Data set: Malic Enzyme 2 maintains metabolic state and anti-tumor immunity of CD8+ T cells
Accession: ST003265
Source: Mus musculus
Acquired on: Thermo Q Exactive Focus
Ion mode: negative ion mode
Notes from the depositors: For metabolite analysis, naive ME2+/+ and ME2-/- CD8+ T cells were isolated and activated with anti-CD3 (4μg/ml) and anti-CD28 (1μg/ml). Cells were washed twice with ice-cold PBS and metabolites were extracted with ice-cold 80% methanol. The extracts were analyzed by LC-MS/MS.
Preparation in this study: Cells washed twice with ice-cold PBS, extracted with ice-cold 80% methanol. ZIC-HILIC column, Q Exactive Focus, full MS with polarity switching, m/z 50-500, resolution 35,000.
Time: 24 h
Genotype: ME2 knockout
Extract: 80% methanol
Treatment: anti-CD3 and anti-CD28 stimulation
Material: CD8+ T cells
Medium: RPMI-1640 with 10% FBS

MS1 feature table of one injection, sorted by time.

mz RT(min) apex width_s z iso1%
114.937 15.60 8.8e5 61 - -
174.947 15.60 4.9e5 78 - -
116.935 15.60 3.9e5 65 - -
224.916 15.60 2.6e5 66 - -
156.991 15.62 5.7e5 66 - -
134.973 15.62 4.4e5 60 - -
220.945 15.62 1.3e5 43 - -
106.041 15.63 2.0e6 7 - -
83.025 15.63 1.0e6 41 - -
109.041 15.63 3.4e5 7 - -
214.940 15.63 1.3e5 36 - -
260.893 15.66 2.2e5 81 - -
312.915 15.66 1.6e5 30 - -
194.906 15.66 1.3e5 78 - -
99.007 15.68 2.0e6 10 - -
350.871 15.70 1.3e5 36 - -
176.984 15.71 1.6e6 22 1 3
115.040 15.71 6.0e5 18 - -
244.906 15.71 1.9e5 28 - -
76.970 15.76 1.4e6 42 - -
250.145 15.76 1.6e5 203 - -
101.981 15.76 1.4e5 37 - -
106.041 15.77 8.1e5 3 - -
264.909 15.77 2.0e5 56 - -
279.923 15.77 1.9e5 5 - -
306.077 15.79 2.0e5 53 - -
310.878 15.79 1.9e5 38 - -
416.843 15.79 1.4e5 20 - -
99.007 15.82 1.7e6 6 - -
159.010 15.82 2.0e5 85 - -
172.958 15.85 1.0e6 17 - -
279.234 15.85 1.7e5 69 - -
254.962 15.85 1.5e5 30 - -
296.083 15.86 1.8e5 15 - -
134.047 15.88 5.8e5 21 - -
202.027 15.88 3.1e5 22 - -
356.104 15.89 1.7e5 17 - -
279.923 15.89 1.7e5 9 - -
96.960 15.96 3.0e5 234 - -
106.041 15.97 7.9e5 6 - -
202.988 16.02 9.7e5 42 - -
132.982 16.02 6.0e5 36 - -
566.626 16.02 3.2e5 7 - -
99.007 16.06 1.3e6 11 - -
179.038 16.06 2.7e5 18 - -
346.929 16.08 1.5e5 90 - -
176.984 16.09 1.0e6 8 - -
202.027 16.11 3.6e5 17 - -
73.030 16.19 6.8e5 12 - -
106.041 16.22 1.8e6 4 - -
109.041 16.22 2.8e5 7 - -
91.030 16.22 1.7e5 4 - -
172.958 16.23 1.1e6 6 - -
216.997 16.25 1.5e5 17 - -
202.027 16.28 3.9e5 14 - -
219.000 16.28 1.7e5 118 - -
216.998 16.28 1.3e5 12 - -
176.984 16.31 8.6e5 11 - -
76.970 16.32 1.2e6 6 - -
132.982 16.34 7.1e5 18 - -
162.960 16.34 3.3e5 74 - -
222.915 16.34 2.2e5 90 - -
141.021 16.34 1.4e5 37 - -
279.922 16.35 1.9e5 13 - -
254.959 16.37 2.9e5 37 - -
262.908 16.37 1.7e5 118 - -
106.041 16.43 1.5e6 5 - -
83.025 16.43 8.5e5 12 - -
625.188 16.43 7.5e5 5 1 21
91.030 16.43 1.6e5 7 - -
304.919 16.45 1.4e5 76 - -
172.958 16.46 1.1e6 6 - -
90.972 16.46 2.7e5 175 - -
216.997 16.46 1.4e5 10 - -
276.941 16.48 4.0e5 116 - -
338.990 16.48 1.3e5 40 - -
114.937 16.51 5.7e5 38 - -
220.996 16.51 4.6e5 346 - -
76.970 16.52 1.2e6 9 - -
176.984 16.52 7.0e5 10 - -
236.949 16.52 2.5e5 88 - -
106.041 16.54 7.4e5 5 - -
171.103 16.60 5.9e5 21 - -
280.957 16.60 2.2e5 90 - -
219.008 16.61 2.6e5 284 - -
175.996 16.61 1.8e5 245 - -
264.947 16.63 2.5e5 330 - -
172.958 16.64 1.1e6 6 - -
194.938 16.64 1.8e5 74 - -
216.997 16.64 1.5e5 19 - -
374.993 16.67 1.9e5 107 - -
133.015 16.69 1.5e6 7 1 6
121.030 16.69 1.0e6 43 - -
202.027 16.69 4.4e5 21 - -
159.015 16.69 1.6e5 79 - -
328.880 16.70 1.9e5 75 - -
202.988 16.73 1.3e6 154 1 8
115.040 16.73 7.2e5 54 - -
106.041 16.73 5.3e5 7 - -
130.088 16.73 4.2e5 119 - -
111.009 16.73 2.2e5 78 - -
160.977 16.75 1.8e5 74 - -
133.015 16.79 1.4e6 63 - -
176.984 16.79 7.6e5 22 - -
218.007 16.81 1.3e6 358 - -
191.020 16.81 1.2e6 71 - -
115.040 16.82 7.1e5 5 - -
178.984 16.82 1.4e5 12 - -
240.965 16.86 1.8e5 9 - -
216.997 16.86 1.7e5 18 - -
121.030 16.92 9.6e5 5 - -
279.923 16.92 2.3e5 32 - -
115.040 16.93 7.6e5 7 - -
106.041 16.98 4.9e5 5 - -
172.958 16.99 1.5e6 12 - -
213.086 16.99 5.4e5 13 - -
174.947 16.99 4.1e5 210 - -
129.056 16.99 3.9e5 64 - -
216.061 16.99 1.6e5 15 - -
289.072 16.99 1.3e5 12 - -
202.027 17.01 4.5e5 18 - -
115.040 17.02 6.9e5 21 - -
155.002 17.02 5.8e5 111 - -
217.009 17.02 1.3e5 36 - -
172.958 17.07 1.7e6 12 - -
176.984 17.07 7.2e5 4 - -
216.997 17.11 1.5e5 29 - -
106.041 17.14 2.0e6 4 - -
83.025 17.14 1.2e6 60 1 4
109.041 17.14 3.6e5 5 - -
91.030 17.14 2.4e5 6 - -
82.030 17.14 1.6e5 5 - -
127.002 17.16 6.9e5 5 - -
155.002 17.16 5.5e5 5 - -
112.986 17.16 4.5e5 224 - -
202.027 17.16 4.3e5 21 - -
76.970 17.17 1.4e6 32 - -
204.971 17.17 3.6e5 12 - -
131.083 17.21 1.1e6 9 - -
176.984 17.24 7.9e5 11 - -
73.030 17.25 6.6e5 24 - -
201.021 17.30 3.5e5 6 - -
178.973 17.33 4.7e5 12 - -
78.959 17.34 2.0e6 6 - -
106.041 17.34 4.0e5 5 - -
179.038 17.34 3.2e5 74 - -
178.984 17.36 1.3e5 10 - -
155.002 17.39 6.1e5 18 - -
73.030 17.39 5.6e5 8 - -
178.973 17.42 4.2e5 91 - -
171.103 17.43 6.3e5 56 - -
176.984 17.45 7.8e5 12 - -
146.966 17.46 8.4e5 114 - -
76.970 17.48 1.5e6 18 - -
202.027 17.49 4.2e5 41 - -
216.997 17.51 1.3e5 17 - -
106.041 17.53 4.8e5 4 - -
201.021 17.53 3.4e5 48 - -
179.038 17.53 3.2e5 38 - -
279.922 17.54 2.0e5 29 - -
121.030 17.56 1.0e6 20 - -
145.099 17.57 6.5e5 4 - -
301.051 17.57 1.6e5 15 - -
78.959 17.59 1.7e6 8 - -
76.970 17.59 1.5e6 6 - -
255.108 17.59 6.4e5 14 - -
195.087 17.59 4.7e5 14 - -
196.995 17.60 1.2e6 225 - -
154.948 17.60 8.0e5 48 - -
178.060 17.60 3.8e5 13 - -
156.078 17.60 2.8e5 12 - -
178.984 17.60 1.9e5 46 - -
331.094 17.60 1.6e5 15 - -
174.102 17.62 1.5e5 15 - -
76.970 17.63 1.5e6 5 - -
293.064 17.63 1.8e5 15 - -
235.079 17.65 1.9e5 18 - -
76.970 17.68 1.6e6 7 - -
154.948 17.68 8.6e5 7 - -
106.041 17.68 8.0e5 4 - -
109.041 17.68 2.2e5 4 - -
145.099 17.69 1.5e6 7 - -
227.102 17.69 2.1e5 16 - -
73.030 17.71 6.3e5 30 - -
155.002 17.71 6.3e5 8 - -
176.984 17.72 7.4e5 15 - -
145.099 17.74 1.2e6 8 - -
146.966 17.77 7.6e5 6 - -
138.020 17.80 4.6e5 177 - -
78.959 17.84 1.6e6 6 - -
146.966 17.84 6.9e5 3 - -
95.980 17.84 4.4e5 264 - -
121.030 17.87 9.7e5 12 - -
146.966 17.96 7.5e5 5 - -
176.984 17.96 6.9e5 6 - -
76.970 17.98 1.5e6 5 - -
146.966 18.04 7.2e5 4 - -
176.984 18.07 6.9e5 5 - -
154.948 18.09 7.8e5 5 - -
217.010 18.09 1.4e5 20 - -
146.966 18.10 7.6e5 14 - -
115.040 18.10 6.6e5 6 - -
76.970 18.12 1.6e6 33 - -
106.041 18.15 1.0e6 4 - -
73.030 18.15 5.7e5 6 - -
109.041 18.15 2.6e5 4 - -
176.984 18.16 6.9e5 8 - -
201.020 18.16 2.7e5 6 - -
173.105 18.19 7.9e5 11 - -
115.040 18.21 7.0e5 8 - -
217.010 18.21 1.5e5 57 - -
179.038 18.25 2.7e5 11 - -
155.002 18.27 6.6e5 6 - -
73.030 18.27 6.0e5 7 - -
178.984 18.30 1.5e5 9 - -
216.997 18.32 1.5e5 46 - -
146.966 18.33 7.8e5 15 - -
115.040 18.33 7.0e5 6 - -
176.984 18.33 6.6e5 10 - -
216.997 18.33 1.4e5 30 - -
155.002 18.36 6.5e5 12 - -
132.982 18.36 6.1e5 49 - -
201.021 18.36 2.9e5 17 - -
179.038 18.36 2.4e5 6 - -
154.948 18.38 8.0e5 16 - -
115.040 18.38 6.6e5 4 - -
178.984 18.38 1.6e5 5 - -
106.041 18.39 1.2e6 6 - -
109.041 18.39 2.8e5 5 - -
91.030 18.39 1.7e5 7 - -
73.030 18.42 6.1e5 9 - -
179.038 18.47 2.5e5 6 - -
178.984 18.50 1.8e5 8 - -
154.948 18.51 8.8e5 16 - -
132.982 18.51 5.8e5 8 - -
176.984 18.53 6.9e5 14 - -
178.985 18.53 1.3e5 6 - -
201.021 18.54 3.0e5 47 - -
202.027 18.56 4.5e5 8 - -
179.038 18.57 2.6e5 7 - -
216.998 18.59 1.5e5 30 - -
73.030 18.61 5.8e5 5 - -
187.010 18.61 2.8e5 219 - -
115.040 18.62 7.5e5 16 - -
78.959 18.65 1.4e6 26 - -
202.027 18.65 4.5e5 33 - -
76.970 18.67 1.6e6 11 - -
202.988 18.67 1.1e6 33 - -
121.030 18.67 1.0e6 27 - -
146.966 18.67 8.4e5 41 - -
176.984 18.67 6.2e5 5 - -
203.023 18.67 6.1e5 247 - -
210.960 18.67 2.3e5 196 - -
73.030 18.68 5.9e5 6 - -
254.959 18.68 1.4e5 15 - -
106.041 18.71 1.3e6 5 1 6
83.025 18.71 1.0e6 74 - -
109.041 18.71 3.2e5 5 - -
122.036 18.71 1.5e5 8 - -
132.057 18.71 1.4e5 5 - -
82.030 18.71 1.3e5 5 - -
148.052 18.71 1.3e5 8 - -
166.984 18.73 4.9e5 166 - -
115.040 18.77 8.3e5 7 - -
116.973 18.77 1.4e5 137 - -
115.040 18.85 6.9e5 6 - -
194.906 18.85 1.4e5 184 - -
154.948 18.88 7.8e5 7 - -
179.038 18.88 2.7e5 69 - -
176.984 18.89 6.7e5 9 - -
178.984 18.89 1.9e5 19 - -
138.020 18.91 4.9e5 148 1 9
154.948 18.95 9.0e5 8 - -
155.002 18.97 7.1e5 28 - -
78.959 18.99 1.3e6 9 - -
73.030 18.99 6.1e5 17 - -
176.984 19.05 6.6e5 7 - -
155.002 19.05 6.4e5 10 - -
258.927 19.06 1.2e6 216 1 13
115.040 19.06 8.7e5 22 - -
83.025 19.06 8.6e5 12 - -
82.030 19.06 1.4e5 6 - -
154.948 19.09 9.5e5 15 - -
73.030 19.12 6.0e5 16 1 6
132.982 19.14 5.1e5 33 - -
159.015 19.14 1.9e5 66 - -
217.010 19.14 1.3e5 25 - -
130.088 19.17 3.1e5 64 - -
171.103 19.20 6.5e5 132 - -
158.926 19.20 1.3e5 119 - -
78.959 19.21 1.3e6 25 - -
155.002 19.25 7.1e5 10 - -
106.041 19.26 9.7e5 4 - -
83.025 19.26 9.7e5 9 - -
109.041 19.26 3.6e5 4 - -
157.087 19.26 3.5e5 575 - -
92.026 19.26 1.5e5 5 - -
132.057 19.26 1.3e5 6 - -
216.998 19.28 1.3e5 15 - -
154.948 19.29 9.3e5 5 - -
162.960 19.29 1.8e5 53 - -
178.984 19.29 1.7e5 29 - -
146.966 19.32 6.0e5 8 - -
260.925 19.32 1.8e5 137 - -
254.962 19.34 1.6e5 42 - -
155.002 19.37 6.7e5 5 - -
76.970 19.38 1.3e6 5 - -
176.984 19.38 6.0e5 10 - -
73.030 19.41 5.5e5 12 1 8
201.021 19.41 2.6e5 18 - -
154.948 19.44 1.0e6 16 - -
78.959 19.46 1.2e6 4 - -
76.970 19.47 1.4e6 13 - -
274.904 19.47 1.8e5 120 - -
254.962 19.49 1.6e5 17 - -
176.936 19.53 1.4e6 179 - -
78.959 19.53 1.1e6 11 - -
202.988 19.53 1.0e6 59 - -
146.966 19.53 6.9e5 177 - -
202.027 19.53 4.4e5 28 - -
83.025 19.55 8.5e5 14 - -
155.002 19.56 6.9e5 13 - -
73.030 19.61 5.5e5 16 - -
201.021 19.63 2.5e5 114 - -
155.947 19.64 1.4e5 96 - -
106.041 19.66 9.1e5 11 1 8
82.030 19.66 1.9e5 6 - -
115.040 19.67 8.3e5 17 - -
202.027 19.67 4.6e5 20 - -
76.970 19.69 1.5e6 12 - -
154.948 19.69 1.1e6 12 - -
176.984 19.69 6.2e5 5 - -
132.982 19.69 4.9e5 7 - -
256.903 19.72 1.3e5 68 - -
121.030 19.73 9.7e5 8 - -
178.984 19.75 1.6e5 24 - -
78.959 19.76 1.0e6 5 - -
338.894 19.76 1.4e5 88 - -
252.970 19.78 4.7e5 398 - -
166.984 19.78 4.6e5 29 - -
217.011 19.78 1.4e5 16 - -
115.040 19.79 8.1e5 10 - -
155.002 19.79 7.1e5 7 - -
176.984 19.79 5.9e5 12 - -
132.982 19.79 4.9e5 83 - -
78.959 19.84 1.0e6 9 - -
75.009 19.84 5.3e5 277 - -
73.030 19.87 5.5e5 23 - -
103.040 19.87 1.6e5 511 - -
176.936 19.90 1.4e6 33 - -
154.948 19.90 1.0e6 9 - -
178.984 19.90 1.8e5 9 - -
254.962 19.90 1.5e5 11 - -
155.002 19.92 7.0e5 6 - -
203.023 19.92 5.2e5 110 - -
166.984 19.92 4.9e5 22 - -
115.040 19.93 8.2e5 8 - -
83.025 19.99 1.1e6 29 1 5
106.041 19.99 9.7e5 5 - -
202.027 19.99 4.2e5 25 - -
82.030 19.99 2.3e5 5 - -
111.020 19.99 1.5e5 19 - -
314.946 20.01 1.5e5 164 - -
176.984 20.02 5.8e5 8 - -
78.959 20.04 9.1e5 7 - -
155.002 20.04 7.8e5 11 - -
179.039 20.04 2.5e5 61 - -
75.009 20.07 5.5e5 6 - -
154.948 20.11 9.4e5 14 - -
75.009 20.13 4.7e5 4 - -
96.970 20.16 1.9e6 10 - -
83.025 20.17 1.2e6 18 - -
106.041 20.17 7.5e5 4 - -
176.984 20.17 5.6e5 8 - -
91.030 20.17 1.9e5 20 - -
73.030 20.19 5.1e5 7 - -
78.959 20.20 8.5e5 12 - -
154.948 20.22 1.0e6 5 - -
115.040 20.22 8.1e5 16 - -
96.978 20.25 2.5e5 29 - -
155.002 20.28 7.4e5 10 1 5
210.960 20.31 2.2e5 154 - -
121.030 20.33 1.0e6 38 - -
202.988 20.33 1.0e6 112 - -
73.030 20.33 5.5e5 9 - -
75.009 20.34 7.1e5 15 - -
127.002 20.37 4.9e5 124 - -
76.970 20.39 1.5e6 26 - -
236.993 20.40 7.4e5 314 - -
154.948 20.42 1.2e6 4 - -
76.970 20.43 1.3e6 10 - -
176.936 20.43 9.9e5 5 - -
176.984 20.43 5.9e5 5 - -
75.009 20.43 5.8e5 5 - -
238.990 20.43 1.6e5 112 - -
73.030 20.45 5.4e5 11 - -
90.028 20.45 1.9e5 542 - -
78.959 20.48 8.5e5 8 - -
75.009 20.48 7.2e5 8 - -
176.984 20.48 5.5e5 15 - -
